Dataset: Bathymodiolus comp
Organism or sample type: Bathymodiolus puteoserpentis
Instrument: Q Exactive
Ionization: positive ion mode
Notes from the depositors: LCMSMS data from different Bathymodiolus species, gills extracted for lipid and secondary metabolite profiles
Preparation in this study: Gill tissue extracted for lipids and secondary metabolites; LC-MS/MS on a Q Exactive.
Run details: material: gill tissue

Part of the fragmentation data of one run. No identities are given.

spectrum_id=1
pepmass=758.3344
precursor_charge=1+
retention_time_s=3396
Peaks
  184.073;999
  476.115;260
  185.077;232
  672.334;228
  682.319;224
  186.078;199
  86.097;165
  494.124;150
  476.316;120
  636.318;102
  671.340;97
  475.117;95
  654.323;92
  362.183;90
  558.483;89
  316.162;86
  382.192;49
  364.185;49
  568.387;46
  474.118;46
  59.050;46
  492.118;42
  380.193;41
  101.060;41
  314.163;38
  90.977;37
  681.322;35
  552.392;33
  653.326;32
  363.191;32
  493.132;31
  673.332;30
  554.391;30
  510.119;27
  570.388;26
  309.240;21
END

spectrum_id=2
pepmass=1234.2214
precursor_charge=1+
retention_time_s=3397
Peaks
  641.749;999
  615.770;944
  659.760;542
  521.849;398
  613.771;362
  519.851;356
  614.774;350
  639.751;329
  640.753;328
  523.848;231
  657.763;162
  658.764;162
  574.671;162
  522.850;117
  642.750;116
  520.853;99
  616.773;90
  600.686;81
  444.764;77
  517.854;76
  572.674;61
  442.765;56
  631.766;51
  546.675;48
  86.097;48
  104.107;43
  573.674;41
  518.856;40
  618.695;38
  501.841;37
  503.839;37
  660.758;36
  597.762;34
  446.764;32
  598.692;31
  582.671;26
END

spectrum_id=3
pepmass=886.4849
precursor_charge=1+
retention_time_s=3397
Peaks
  558.485;999
  559.488;422
  560.492;82
  86.097;60
  146.982;36
  290.244;36
  90.977;32
  351.299;26
  476.313;22
END

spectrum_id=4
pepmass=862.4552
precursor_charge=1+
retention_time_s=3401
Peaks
  500.313;999
  86.097;668
  476.313;522
  291.991;285
  181.025;222
  503.153;190
  248.003;182
  501.317;121
  125.000;65
  562.227;57
  90.977;56
  310.003;54
  243.211;44
  417.239;42
  104.107;41
  184.074;39
  163.016;37
  477.316;35
  500.205;35
  71.074;34
  409.256;32
  341.144;32
  62.982;24
END

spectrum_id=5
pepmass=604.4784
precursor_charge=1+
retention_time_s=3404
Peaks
  604.477;999
  262.252;337
  358.281;330
  556.464;282
  586.467;204
  568.458;202
  576.482;142
  546.474;135
  386.277;77
  557.459;72
  90.977;64
  356.828;59
  558.471;51
  316.164;49
  587.478;48
  317.166;47
  248.238;45
  121.101;45
  318.167;44
  359.282;43
  280.265;41
  59.050;40
  476.312;36
  415.683;36
  293.314;35
  368.268;34
  140.021;27
END

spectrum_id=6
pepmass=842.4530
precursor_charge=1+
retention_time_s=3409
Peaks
  476.313;999
  86.097;479
  477.317;331
  417.239;185
  295.987;134
  251.998;105
  163.016;83
  478.320;76
  293.990;59
  418.243;58
  483.151;53
  146.982;46
  181.026;46
  796.448;43
  104.107;42
  250.000;28
  558.486;27
  415.226;26
  71.073;24
  542.226;24
  184.074;24
  544.235;23
  588.227;23
  294.990;22
  313.997;22
  125.000;21
  477.254;21
  83.086;21
  81.071;20
END

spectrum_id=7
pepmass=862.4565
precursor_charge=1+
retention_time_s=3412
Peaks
  500.313;999
  86.097;618
  476.313;443
  291.992;276
  248.003;194
  562.228;185
  310.003;166
  181.027;166
  503.154;153
  417.240;72
  184.074;69
  125.000;63
  90.977;61
  146.982;51
  653.152;48
  477.314;48
  500.208;46
  501.321;44
  104.108;43
  559.484;38
  500.230;38
  451.540;33
  71.073;31
  80.045;28
END

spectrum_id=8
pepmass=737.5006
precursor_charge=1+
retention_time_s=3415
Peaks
  737.504;999
  184.073;759
  86.097;104
  90.977;85
  146.982;74
  476.319;25
  83.086;24
  59.050;24
  104.108;23
  57.071;23
  433.343;20
  627.898;20
  120.967;18
  511.395;18
END

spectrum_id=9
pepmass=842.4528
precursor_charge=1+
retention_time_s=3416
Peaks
  476.314;999
  86.097;494
  477.317;292
  417.241;189
  295.988;167
  251.998;89
  478.320;57
  542.223;55
  313.998;55
  181.026;55
  418.242;52
  483.150;52
  125.000;52
  163.016;50
  294.990;50
  293.989;48
  104.107;45
  250.000;26
  90.977;26
  251.000;25
  184.073;25
  588.227;24
  95.085;22
  796.445;22
  482.153;21
END

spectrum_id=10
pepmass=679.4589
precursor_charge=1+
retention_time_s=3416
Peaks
  679.460;999
  90.977;21
  476.317;19
  59.050;15
  501.315;13
  89.060;11
  184.073;10
  86.097;10
  66.083;10
  101.966;9
  78.954;8
END

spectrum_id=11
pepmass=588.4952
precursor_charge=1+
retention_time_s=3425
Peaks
  588.496;999
  254.915;49
  90.977;45
  139.015;34
  489.266;33
  59.050;26
END

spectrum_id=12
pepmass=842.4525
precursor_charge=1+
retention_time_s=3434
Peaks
  476.314;999
  86.097;438
  477.316;279
  295.988;183
  417.240;181
  251.998;72
  163.015;66
  125.000;65
  418.244;62
  483.150;33
  313.998;32
  544.235;30
  478.320;30
  104.107;29
  181.025;27
  542.224;27
  90.977;26
  588.233;25
  504.208;24
  293.989;24
  415.223;23
  121.102;22
END

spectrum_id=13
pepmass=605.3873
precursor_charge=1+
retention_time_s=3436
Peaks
  605.387;999
  358.280;54
  556.458;46
  262.254;28
  90.977;25
  356.829;19
  557.462;17
  359.282;17
  568.457;17
  272.139;14
  586.471;14
  80.948;14
  546.473;13
  59.050;13
  64.943;13
  280.256;12
  79.943;11
  66.041;11
  63.971;10
  50.068;10
  94.969;10
  61.932;9
END

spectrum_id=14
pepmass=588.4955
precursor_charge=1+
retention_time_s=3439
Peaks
  588.494;999
  139.015;27
  90.977;25
  59.050;20
  81.070;19
  86.097;19
  493.030;14
  214.886;14
  521.798;13
  518.181;13
  364.782;13
  98.984;13
  182.796;12
  71.091;12
  120.869;11
  108.876;11
  62.012;10
END

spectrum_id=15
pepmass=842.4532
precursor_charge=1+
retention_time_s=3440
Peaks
  476.313;999
  86.097;625
  477.316;449
  417.242;186
  295.987;134
  251.998;114
  478.323;82
  163.016;79
  483.150;71
  294.991;65
  418.245;65
  104.107;39
  796.445;36
  313.999;35
  293.991;34
  415.226;33
  542.227;32
  558.484;32
  547.467;30
  125.000;29
  250.000;29
  181.026;28
  71.073;27
  81.070;26
  184.073;24
  59.050;23
  90.977;20
  83.086;20
END

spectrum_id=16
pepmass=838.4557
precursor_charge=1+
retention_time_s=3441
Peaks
  476.313;999
  86.097;365
  291.992;210
  417.240;148
  477.317;118
  248.002;104
  559.492;79
  310.002;76
  479.153;69
  163.016;59
  66.880;57
  540.240;47
  104.107;43
  184.073;42
  125.000;40
  415.224;37
  538.225;36
  500.207;35
  66.884;31
  95.086;21
  547.473;21
  317.145;21
  584.236;21
  181.026;20
END

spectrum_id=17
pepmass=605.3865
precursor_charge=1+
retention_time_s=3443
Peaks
  605.388;999
  262.254;51
  358.278;46
  556.456;25
  90.977;21
  568.450;19
  95.086;17
  359.279;15
  395.763;13
  461.391;13
  294.299;13
  525.318;13
  101.910;12
  83.105;11
  90.881;11
END

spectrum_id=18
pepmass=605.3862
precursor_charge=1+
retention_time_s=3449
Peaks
  605.387;999
  358.281;42
  262.252;27
  90.977;27
  556.458;24
  568.451;22
  557.457;20
  361.359;15
  386.274;15
  558.475;15
  155.010;13
  579.751;13
  471.393;12
  84.009;11
  157.803;11
  110.055;10
END

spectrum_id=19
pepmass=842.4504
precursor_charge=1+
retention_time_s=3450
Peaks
  476.314;999
  86.097;632
  477.315;313
  417.241;184
  295.988;160
  293.990;96
  251.999;91
  478.319;79
  542.225;75
  90.977;63
  483.148;39
  415.221;38
  163.016;37
  418.243;35
  71.074;35
  249.999;25
  95.086;25
  125.000;24
  69.071;24
  314.000;22
  104.107;22
  375.905;21
  286.204;20
  184.073;20
END

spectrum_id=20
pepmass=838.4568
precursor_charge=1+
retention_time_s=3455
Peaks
  476.313;999
  86.097;445
  291.992;203
  417.239;162
  248.002;129
  477.316;114
  310.001;69
  559.487;67
  540.242;64
  479.153;62
  163.016;58
  538.226;53
  558.483;46
  547.471;39
  733.386;34
  125.000;24
  415.225;23
  104.107;23
  184.074;21
  792.440;21
  317.145;21
  500.208;20
END

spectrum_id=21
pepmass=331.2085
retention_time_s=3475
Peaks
  331.209;999
  269.266;846
  302.867;248
  258.877;195
  98.984;175
  270.270;118
  268.263;116
  284.856;63
  240.866;37
  303.867;22
END

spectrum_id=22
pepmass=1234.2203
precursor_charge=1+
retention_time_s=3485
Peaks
  641.750;999
  615.771;938
  659.760;478
  613.772;365
  521.849;359
  639.753;340
  519.852;322
  640.753;322
  614.775;307
  523.848;197
  657.764;189
  658.762;180
  574.674;138
  522.851;129
  642.751;112
  520.854;97
  517.857;85
  444.765;76
  616.778;74
  600.687;71
  503.838;56
  631.764;54
  546.677;50
  572.672;49
  598.690;46
  618.697;45
  660.764;45
  612.773;43
  86.097;42
  518.854;42
  442.766;42
  104.108;38
  597.763;37
  573.675;36
  446.768;27
  501.843;21
END

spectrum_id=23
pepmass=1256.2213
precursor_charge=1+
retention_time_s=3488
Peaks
  639.752;999
  613.773;928
  657.762;465
  519.851;421
  637.754;378
  521.849;354
  611.774;321
  612.774;231
  517.851;206
  638.754;195
  572.673;165
  520.854;128
  655.768;125
  656.768;111
  614.773;98
  518.854;91
  640.753;84
  442.766;80
  598.686;71
  658.763;61
  444.764;59
  629.769;56
  570.674;36
  90.977;34
  146.981;34
  501.840;30
  544.678;29
  104.107;29
  440.769;26
  596.681;26
  499.841;24
  503.832;24
  515.856;23
  522.847;22
  526.671;20
END

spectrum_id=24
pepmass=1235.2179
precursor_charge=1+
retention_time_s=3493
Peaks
  617.769;999
  643.748;982
  615.771;576
  661.758;514
  521.849;507
  641.749;420
  642.752;401
  523.846;398
  616.771;386
  660.761;242
  659.759;220
  519.850;191
  644.752;182
  525.846;169
  522.847;168
  576.671;150
  524.845;117
  520.854;98
  618.771;89
  444.763;86
  633.762;82
  86.097;74
  602.684;70
  574.670;49
  446.765;42
  503.836;42
  548.677;41
  104.107;38
  599.761;36
  614.763;36
  445.768;34
  662.758;33
  653.762;32
  639.752;32
  442.762;31
  575.674;30
END

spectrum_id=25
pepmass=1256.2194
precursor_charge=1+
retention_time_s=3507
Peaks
  639.751;999
  613.773;912
  519.851;439
  657.763;376
  521.849;307
  611.774;289
  637.753;285
  517.853;247
  638.752;198
  612.776;168
  572.671;134
  655.761;125
  656.767;117
  640.751;109
  614.773;103
  520.846;99
  442.767;89
  598.692;75
  90.977;70
  444.766;38
  440.768;38
  518.854;35
  658.763;33
  570.676;32
  544.680;32
  104.107;32
  616.698;26
  570.451;24
  596.681;24
  501.844;23
  564.971;23
  672.022;23
  499.843;23
  556.234;21
  556.995;21
END

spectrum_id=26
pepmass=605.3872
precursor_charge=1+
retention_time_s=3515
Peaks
  605.388;999
  90.977;25
  80.949;18
  381.076;13
  374.338;12
  57.070;11
  147.818;10
END

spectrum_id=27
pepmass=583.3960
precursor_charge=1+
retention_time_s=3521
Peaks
  583.396;999
  101.060;186
  59.050;29
  90.977;29
  434.765;15
  173.114;15
  463.482;14
  409.181;13
  114.000;12
  205.952;12
END

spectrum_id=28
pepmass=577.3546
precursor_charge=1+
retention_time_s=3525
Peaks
  577.352;999
  497.276;83
  90.977;55
  91.057;21
  118.865;17
END

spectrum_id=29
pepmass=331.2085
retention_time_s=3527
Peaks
  331.209;999
  269.267;806
  302.867;228
  258.877;187
  98.985;148
  268.263;124
  270.270;114
  284.856;60
  240.866;36
  303.868;24
END

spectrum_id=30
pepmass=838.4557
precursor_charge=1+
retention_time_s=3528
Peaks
  476.313;999
  86.097;458
  291.992;224
  417.239;162
  474.299;153
  248.003;134
  477.316;130
  559.495;80
  310.003;57
  104.107;49
  163.016;43
  135.117;39
  90.977;39
  538.225;37
  479.151;37
  81.070;33
  184.074;31
  500.308;30
  95.086;30
  125.000;29
  547.467;29
  792.442;28
  429.424;28
  478.328;27
  323.282;25
  181.027;25
  94.966;24
  59.050;24
  345.144;22
END

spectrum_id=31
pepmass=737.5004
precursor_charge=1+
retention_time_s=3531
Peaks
  737.503;999
  184.073;235
  168.079;129
  90.977;49
  256.882;24
  586.685;23
  80.948;23
  345.428;22
  59.050;21
  273.993;21
  89.890;21
  612.357;21
  257.254;20
  185.076;19
  276.179;19
END

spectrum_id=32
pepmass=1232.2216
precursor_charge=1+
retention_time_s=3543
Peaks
  639.751;999
  613.772;913
  657.763;496
  519.852;364
  611.772;318
  521.848;257
  638.755;216
  612.777;214
  517.852;214
  637.755;211
  572.672;128
  655.766;128
  520.853;116
  656.764;99
  598.690;89
  442.769;83
  640.753;76
  570.674;70
  444.764;62
  614.771;62
  501.838;62
  616.696;57
  658.760;55
  544.679;54
  518.855;53
  629.766;48
  104.107;46
  595.762;28
  86.097;27
  440.769;26
  515.853;26
  596.692;23
  580.683;20
END

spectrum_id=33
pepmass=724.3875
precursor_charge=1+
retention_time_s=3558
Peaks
  317.145;999
  471.149;672
  335.156;332
  445.133;310
  453.140;281
  427.120;170
  218.940;154
  521.455;147
  221.951;119
  397.110;115
  315.129;103
  277.978;76
  451.122;61
  95.086;49
  259.967;43
  81.070;42
  83.086;42
  69.070;39
  59.050;39
  234.934;39
  90.977;35
  415.123;34
  547.252;33
  57.070;32
  454.147;31
  379.224;31
  299.134;31
  85.101;30
  472.150;29
  211.204;27
  318.147;27
  235.205;26
  71.086;25
  161.104;25
  111.116;25
  184.074;23
END

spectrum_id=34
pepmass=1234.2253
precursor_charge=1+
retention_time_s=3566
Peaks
  641.750;999
  615.771;872
  659.759;510
  521.851;464
  519.853;449
  613.773;434
  639.751;366
  614.774;344
  640.752;343
  658.767;220
  523.848;208
  657.761;163
  574.673;139
  520.851;112
  642.750;109
  522.851;94
  616.771;93
  572.675;91
  90.977;52
  444.765;46
  104.107;45
  600.685;43
  573.674;43
  641.646;42
  442.768;41
  660.759;40
  515.861;37
  611.772;37
  599.687;37
  631.767;36
  86.097;35
  629.763;34
  446.764;34
  597.758;33
  518.854;31
  1164.402;30
END

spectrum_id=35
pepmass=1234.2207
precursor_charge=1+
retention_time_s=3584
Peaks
  641.749;999
  615.771;861
  659.762;560
  613.772;356
  639.752;334
  519.851;312
  614.775;300
  521.849;292
  640.753;218
  523.847;211
  657.763;136
  574.672;121
  658.762;114
  90.977;104
  522.851;104
  616.770;55
  641.646;48
  600.682;47
  597.762;47
  518.855;46
  642.750;42
  1055.883;41
  660.760;39
  104.107;39
  501.837;38
  444.766;37
  618.699;37
  442.768;36
  158.965;36
  348.051;33
  86.097;28
  146.918;27
  159.860;26
END

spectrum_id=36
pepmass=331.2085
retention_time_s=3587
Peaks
  331.209;999
  269.267;766
  302.867;238
  258.877;214
  98.985;171
  270.270;125
  268.263;112
  284.856;61
  240.866;41
  303.868;27
  259.878;19
  176.988;16
END

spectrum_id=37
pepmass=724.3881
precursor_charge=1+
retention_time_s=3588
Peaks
  317.145;999
  471.149;574
  335.155;294
  453.137;273
  445.132;225
  521.456;144
  427.123;138
  221.950;135
  451.123;116
  218.940;109
  315.130;59
  57.071;58
  469.133;55
  259.966;51
  90.977;50
  472.154;49
  95.086;44
  277.975;44
  299.135;41
  69.071;37
  415.122;36
  318.148;35
  121.101;35
  285.242;34
  184.073;33
  109.101;31
  476.308;31
  432.148;31
  398.227;31
  59.050;30
  262.253;30
  156.867;29
  82.946;26
  89.060;26
  81.070;25
  279.909;24
END

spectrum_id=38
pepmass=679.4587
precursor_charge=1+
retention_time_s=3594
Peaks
  679.460;999
  90.977;32
  59.050;32
  89.060;30
  572.506;15
  437.426;10
  86.097;10
  573.498;10
  158.064;9
  660.812;9
  80.949;9
  81.071;9
  520.250;8
  628.856;8
END

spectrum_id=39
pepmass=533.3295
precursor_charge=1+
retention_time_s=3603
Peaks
  262.253;999
  533.324;288
  263.256;216
  280.263;143
  250.253;80
  364.779;44
  338.801;41
  66.892;38
  453.257;37
  281.267;35
  336.800;27
  81.071;26
  95.087;25
  362.779;24
  83.087;21
END

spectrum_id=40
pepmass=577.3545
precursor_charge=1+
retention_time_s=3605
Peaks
  577.351;999
  497.280;95
  90.977;38
  505.334;22
  272.875;19
  463.371;18
  517.336;17
  355.124;17
  184.074;16
  119.049;16
  296.766;16
  108.073;16
  99.900;16
  346.387;15
END
